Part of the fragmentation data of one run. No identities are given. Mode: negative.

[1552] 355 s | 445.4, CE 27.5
         m/z    intensity
       191.0            9
       295.3            5
       313.3          100
       314.4           23
       331.4            4
       415.3           31
       416.4           10
       427.4           12
       428.4            4

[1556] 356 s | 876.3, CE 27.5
         m/z    intensity
       712.5            2
       714.6            3
       728.6          100
       741.6           16
       742.7           73
       743.7           33
       744.7           11
       754.7           15
       813.7            7
       814.5            2

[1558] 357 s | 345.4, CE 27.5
         m/z    intensity
       313.2          100
       314.3           22
       331.3            6

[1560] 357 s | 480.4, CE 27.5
         m/z    intensity
       408.5           12
       409.3          100
       421.3            3
       423.5           12
       424.3           64
       425.3           10
       437.4            4

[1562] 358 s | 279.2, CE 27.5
         m/z    intensity
       233.2            2
       234.1            5
       243.2            3
       259.1            3
       261.1          100
       262.2            5
       279.2            4

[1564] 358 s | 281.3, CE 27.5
         m/z    intensity
       155.0            4
       169.1            6
       189.0            5
       190.2            8
       197.2            4
       224.0            4
       237.1            4
       248.3            4
       253.3            7
       254.1            6
       262.3           71
       263.2           71
       264.3           21
       281.3          100

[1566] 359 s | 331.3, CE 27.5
         m/z    intensity
       313.3          100
       314.4           22
       331.3            5

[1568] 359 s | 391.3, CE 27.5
         m/z    intensity
       273.2            2
       299.2          100
       317.2           45

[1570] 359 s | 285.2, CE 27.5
         m/z    intensity
        83.0            4
       109.0            4
       123.0            6
       159.0            8
       161.1            6
       174.1           78
       189.2           11
       201.1           17
       239.3            3
       255.3            4
       257.3            4
       265.3            7
       267.2          100
       268.3           14

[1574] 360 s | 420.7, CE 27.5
         m/z    intensity
       255.1           25
       303.2           20
       326.2           25
       327.2           72
       329.2           20
       345.3           87
       346.2           24
       362.2           23
       377.3           23
       387.3           73
       388.2           30
       389.3           23
       402.3           45
       403.3          100

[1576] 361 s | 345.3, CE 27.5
         m/z    intensity
       313.4          100
       314.3           15
       331.3            3

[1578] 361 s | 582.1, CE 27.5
         m/z    intensity
       253.3           10
       435.3          100
       461.3            5

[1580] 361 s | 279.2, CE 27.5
         m/z    intensity
       261.2          100
       262.2           15
       279.1            3

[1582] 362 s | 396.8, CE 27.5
         m/z    intensity
       279.4           15
       341.2           17
       352.2            9
       353.4           13
       354.5            9
       355.4            8
       365.6            8
       366.4            6
       367.2           19
       369.2          100
       370.2            8
       377.4           10
       378.4            8
       379.5            9

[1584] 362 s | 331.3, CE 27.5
         m/z    intensity
       313.3          100
       314.3           16
       331.2            4

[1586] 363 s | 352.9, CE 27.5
         m/z    intensity
       235.1           15
       265.3           14
       279.2           19
       294.9           32
       306.1           14
       309.1           15
       323.5           13
       324.4           18
       325.4           19
       335.2           25
       336.3          100
       337.3           92
       338.3           17
       347.3           18

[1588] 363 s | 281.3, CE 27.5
         m/z    intensity
        83.1            2
        97.0            2
       169.2            3
       179.8            3
       206.2            3
       234.5            3
       237.0            3
       248.3            2
       261.1            5
       262.2          100
       263.3           53
       264.2            4
       281.3           40

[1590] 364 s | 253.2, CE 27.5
         m/z    intensity
        80.9            1
        93.0            1
        97.0            1
        98.1            1
       111.1            1
       120.9            1
       178.0            1
       208.2            2
       209.2            3
       234.0            3
       235.3           21
       236.4            4
       237.9            1
       253.3          100

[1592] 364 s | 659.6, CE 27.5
         m/z    intensity
       277.3           18
       279.2           29
       281.3           26
       364.3           12
       365.3           39
       379.5           10
       390.5           15
       404.5           30
       598.5           15
       627.5          100
       628.6           77
       630.7           47
       641.5           59
       642.6           27

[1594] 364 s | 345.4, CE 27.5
         m/z    intensity
       313.3          100
       314.3           23
       331.3            6

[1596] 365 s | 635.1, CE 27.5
         m/z    intensity
       255.2           54
       256.3           23
       263.2           26
       281.2           42
       352.5           31
       353.4           52
       366.5           35
       367.4           36
       378.4           81
       392.4           31
       602.7           28
       604.7          100
       605.7           40
       615.8           23

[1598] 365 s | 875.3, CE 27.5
         m/z    intensity
       728.7            5
       741.7          100
       742.7           62
       743.7           23
       813.5            3

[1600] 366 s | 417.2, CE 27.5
         m/z    intensity
       325.2           46
       343.2          100
       372.0            6
       385.3            2

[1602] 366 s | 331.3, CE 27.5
         m/z    intensity
       313.4          100
       314.3           17
       331.3            4

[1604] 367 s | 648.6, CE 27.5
         m/z    intensity
       255.3           13
       365.5           54
       366.4           21
       390.5          100
       391.4           23
       392.4           21
       406.5           29
       600.6           46
       601.7           17
       616.7           77
       617.6           30
       618.7           13
       629.5           40
       630.6           23

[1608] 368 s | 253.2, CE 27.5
         m/z    intensity
        81.3            1
        96.9            1
       101.0            1
       121.0            1
       142.0            1
       151.0            1
       183.0            1
       207.5            1
       209.0            6
       221.1            1
       235.3           21
       236.3            5
       237.1            1
       253.2          100

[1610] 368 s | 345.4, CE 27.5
         m/z    intensity
       313.3          100
       314.3           15
       331.3            3

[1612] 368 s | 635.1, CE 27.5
         m/z    intensity
       255.3           64
       277.3           29
       281.3           52
       282.3           29
       353.4           77
       366.5           36
       367.4           51
       378.3           82
       379.5           31
       392.5           35
       602.7           31
       604.7          100
       605.6           48
       615.6           48

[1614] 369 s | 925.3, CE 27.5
         m/z    intensity
       487.2            9
       488.3            2
       494.2            2
       663.2           32
       664.2            8
       837.2          100
       838.2           23
       863.7            5
       894.5            2
       903.7            8

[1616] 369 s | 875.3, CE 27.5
         m/z    intensity
       712.5            3
       728.7            3
       741.7          100
       742.7           61
       743.8           20
       813.6            2

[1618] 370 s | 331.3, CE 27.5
         m/z    intensity
       313.3          100
       314.3           22
       331.3            5

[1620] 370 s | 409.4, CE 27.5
         m/z    intensity
       335.2          100
       336.2           22
       349.3            3
       352.3            6
       391.2           18
       392.2            5
       394.3            3

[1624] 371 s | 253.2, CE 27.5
         m/z    intensity
        83.0            3
        97.1            2
       165.1            3
       179.2            1
       208.2            1
       209.1            4
       210.2            2
       217.2            1
       220.0            1
       225.1            2
       233.1            1
       235.3           30
       236.4            4
       253.2          100

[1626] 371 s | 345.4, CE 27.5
         m/z    intensity
       313.3          100
       314.3           16
       331.3            4

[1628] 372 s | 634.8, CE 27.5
         m/z    intensity
       254.7           19
       255.4           58
       277.2           37
       281.3           69
       335.3           19
       352.4           33
       353.4           26
       366.5           22
       367.4           35
       378.4           55
       602.7           37
       604.5          100
       605.7           28
       616.7           21

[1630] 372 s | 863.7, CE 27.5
         m/z    intensity
       419.3           14
       540.2           29
       581.2           14
       582.3           22
       715.4           28
       741.6          100
       742.6           65
       785.5           27
       786.6           13
       800.5           49
       801.7           29
       822.4           15
       823.7           27
       845.3           15

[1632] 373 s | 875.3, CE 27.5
         m/z    intensity
       712.4            2
       728.6           13
       741.7          100
       742.7           63
       743.7           26
       813.7            3

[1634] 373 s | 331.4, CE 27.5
         m/z    intensity
       313.3          100
       314.3           18
       331.2            4

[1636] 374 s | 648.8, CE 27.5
         m/z    intensity
       281.2           20
       365.4           48
       366.4           19
       390.4          100
       391.5           27
       392.4           21
       406.4           21
       600.6           43
       601.6           21
       616.7           62
       617.7           30
       618.6           17
       629.6           33
       630.6           22

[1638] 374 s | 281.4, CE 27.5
         m/z    intensity
        83.1            5
       111.2            2
       113.1            2
       196.2            3
       210.1            3
       216.0            2
       237.2            5
       245.2            5
       251.3            5
       262.3           35
       263.2           55
       264.2           15
       265.1            3
       281.2          100

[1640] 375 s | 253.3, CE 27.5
         m/z    intensity
       151.0            4
       164.9            2
       191.0            3
       207.0            5
       209.0           11
       210.0            2
       221.2            2
       225.0            3
       229.7            2
       233.2            3
       235.1           42
       236.2           12
       239.1            2
       253.2          100

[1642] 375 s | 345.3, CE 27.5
         m/z    intensity
       313.3          100
       314.3           23
       331.3            5

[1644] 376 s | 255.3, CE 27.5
         m/z    intensity
        98.1            2
       171.2            1
       183.0            2
       187.8            2
       195.3            1
       210.5            4
       211.1            7
       212.2            2
       222.0            4
       226.2            1
       235.4            4
       237.0           17
       238.2            3
       255.3          100

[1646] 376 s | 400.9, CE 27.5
         m/z    intensity
       294.8           92
       296.0            4
       401.0          100

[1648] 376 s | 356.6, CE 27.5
         m/z    intensity
       188.8            2
       225.0            2
       263.2            3
       275.0            5
       281.9            3
       295.0          100
       309.0            5
       311.0           26
       312.6           73
       313.4            3
       325.1            3
       334.7            3
       337.1           10

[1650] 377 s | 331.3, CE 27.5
         m/z    intensity
       224.9            5
       313.2          100
       314.3           28
       331.2            5

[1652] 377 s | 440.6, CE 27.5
         m/z    intensity
       335.0           10
       378.6           14
       396.0            2
       400.9          100
       402.0            6

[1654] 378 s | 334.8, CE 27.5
         m/z    intensity
       294.9          100
       295.9            3

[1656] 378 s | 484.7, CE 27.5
         m/z    intensity
       400.9            7
       440.8          100

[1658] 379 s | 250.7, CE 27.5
         m/z    intensity
       178.5            5
       179.3            7
       188.9           25
       205.2           11
       206.6          100
       218.0            5
       220.2            5
       221.1            2
       223.1            3
       232.9            6
       235.2            7

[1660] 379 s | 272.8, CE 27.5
         m/z    intensity
       228.9          100

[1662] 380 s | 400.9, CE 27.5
         m/z    intensity
       188.9            2
       295.0           90
       295.9            5
       357.0            3
       378.0            7
       383.1            3
       387.0            2
       400.8          100

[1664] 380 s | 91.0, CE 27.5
         m/z    intensity
        59.0            4
        71.0            6
        88.9            4
        91.0          100

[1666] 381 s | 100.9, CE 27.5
         m/z    intensity
        56.9           17
       100.9          100

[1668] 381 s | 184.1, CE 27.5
         m/z    intensity
        56.9           16
        68.9           17
        89.0           77
       100.9           18
       109.0           15
       125.0           15
       138.9          100
       140.0           25
       155.0           13
       156.7            8
       165.1           56
       166.1           12
       167.1           11
       184.0           12

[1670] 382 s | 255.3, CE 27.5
         m/z    intensity
       183.9            3
       211.0           11
       222.3            3
       223.1            4
       236.8          100
       237.8           11
       255.0           34

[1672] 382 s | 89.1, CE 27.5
         m/z    intensity
        59.0            1
        89.0          100

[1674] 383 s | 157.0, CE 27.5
         m/z    intensity
        71.1            1
        89.0            1
        92.0            1
        95.1            1
        97.1            1
        99.0            1
       111.0            2
       112.1            1
       113.0            8
       120.1            1
       126.9            1
       138.1            1
       139.0            3
       157.0          100

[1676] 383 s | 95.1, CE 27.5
         m/z    intensity
        64.9            1
        94.9          100

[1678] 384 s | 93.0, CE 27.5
         m/z    intensity
        92.9          100

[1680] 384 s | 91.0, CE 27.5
         m/z    intensity
        59.0            3
        71.0            7
        88.9            4
        90.9          100

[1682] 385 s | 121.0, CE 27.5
         m/z    intensity
        77.0            5
        93.0            1
       120.9          100

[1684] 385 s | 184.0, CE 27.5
         m/z    intensity
        58.0           10
        89.0           93
       101.0           26
       112.9           25
       124.9           29
       136.8           12
       139.1           79
       140.0           28
       141.1           32
       152.8           23
       154.9           28
       156.9           13
       165.0          100
       166.2           13

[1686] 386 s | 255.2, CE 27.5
         m/z    intensity
       211.0            6
       235.9            5
       237.0          100
       237.9            6
       245.6           12
       255.0           14

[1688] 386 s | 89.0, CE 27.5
         m/z    intensity
        88.0            5
        88.9          100

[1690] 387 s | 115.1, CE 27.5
         m/z    intensity
        59.1            1
        71.0            2
       115.0          100

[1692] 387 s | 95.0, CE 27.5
         m/z    intensity
        65.0            1
        94.8          100

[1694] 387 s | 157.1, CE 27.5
         m/z    intensity
        70.9            1
        72.1            1
        83.0            1
       111.1            2
       112.0            2
       113.1            4
       114.0            1
       128.0            1
       138.2            2
       139.0           10
       157.1          100

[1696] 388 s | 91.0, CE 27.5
         m/z    intensity
        59.0            4
        71.0            8
        88.9            3
        90.9          100

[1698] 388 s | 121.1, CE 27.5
         m/z    intensity
        77.0            4
       120.9          100

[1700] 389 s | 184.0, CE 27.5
         m/z    intensity
        69.0           10
        89.0           39
        92.0            8
        93.0           12
       101.0           17
       109.2           19
       125.0            8
       139.0          100
       140.0           14
       153.1            8
       155.1           25
       165.0           65
       166.0           12
       170.1            9

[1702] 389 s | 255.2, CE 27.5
         m/z    intensity
       211.1            3
       236.1            8
       236.9          100
       237.9            5
       239.1            4
       246.0            8
       255.0           19

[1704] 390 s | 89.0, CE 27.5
         m/z    intensity
        88.9          100

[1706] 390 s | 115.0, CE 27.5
         m/z    intensity
        71.0            2
        97.1            1
       115.0          100

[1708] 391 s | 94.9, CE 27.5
         m/z    intensity
        94.2           15
        94.9          100

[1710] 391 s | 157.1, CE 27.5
         m/z    intensity
        59.1            1
        87.0            1
        95.0            1
       110.8            2
       112.9           13
       114.1            2
       114.9            1
       125.0            1
       128.1            1
       130.1            1
       138.0            2
       139.0           10
       157.2          100

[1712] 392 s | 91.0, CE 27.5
         m/z    intensity
        58.9            4
        70.9           10
        88.9            4
        90.9          100

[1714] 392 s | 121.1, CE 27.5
         m/z    intensity
        77.0            3
        93.1            1
       120.9          100

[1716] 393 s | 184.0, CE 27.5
         m/z    intensity
        69.0           16
        88.9           47
       101.2            9
       108.9           16
       123.1           11
       125.0            6
       136.2            6
       139.0          100
       140.0           15
       141.1            6
       163.0            9
       165.1           66
       165.8            6
       166.9           12

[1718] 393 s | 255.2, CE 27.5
         m/z    intensity
       191.9            3
       235.9           13
       236.9          100
       238.0            4
       245.9            8
       254.9           18

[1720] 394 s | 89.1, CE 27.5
         m/z    intensity
        88.0           11
        89.0          100

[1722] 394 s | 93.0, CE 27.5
         m/z    intensity
        92.9          100

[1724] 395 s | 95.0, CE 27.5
         m/z    intensity
        94.1            9
        95.0          100

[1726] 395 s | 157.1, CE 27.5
         m/z    intensity
        99.1            1
       101.0            1
       111.1            1
       112.9            8
       114.0            1
       125.2            1
       128.9            1
       138.1            1
       139.1            9
       140.1            1
       157.1          100

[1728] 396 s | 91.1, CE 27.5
         m/z    intensity
        58.9            8
        70.9           10
        88.9            4
        91.0          100

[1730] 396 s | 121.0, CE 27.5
         m/z    intensity
        77.0            3
        92.8            1
       121.0          100

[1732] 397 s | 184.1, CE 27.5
         m/z    intensity
        89.0           61
        91.9           17
        97.2           16
       101.1            8
       109.0           29
       125.2           21
       139.0          100
       139.9           19
       141.1           27
       152.1           10
       153.9            9
       155.0           18
       164.8           85
       167.1           11

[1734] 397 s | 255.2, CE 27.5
         m/z    intensity
       144.3            2
       199.1            3
       211.1            4
       235.8            8
       236.9          100
       237.8            7
       246.0            4
       255.2           23

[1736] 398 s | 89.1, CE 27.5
         m/z    intensity
        88.2            9
        88.9          100

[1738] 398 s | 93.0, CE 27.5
         m/z    intensity
        92.9          100

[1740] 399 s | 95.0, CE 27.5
         m/z    intensity
        94.0           10
        94.9          100

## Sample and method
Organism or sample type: Rattus norvegicus
MS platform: Thermo Q Exactive Orbitrap
Preparation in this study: Brain hemisphere flash frozen in liquid nitrogen; reversed phase ACE Excel 2 C18-PFP column (100 x 2.1 mm, 2 um); Thermo Q Exactive Orbitrap, positive and negative modes.
Material: brain tissue
Method: negative mode, reversed phase C18-PFP
Sample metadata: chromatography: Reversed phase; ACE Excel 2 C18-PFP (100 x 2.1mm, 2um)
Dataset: Cocaine administration and withdrawal
Repository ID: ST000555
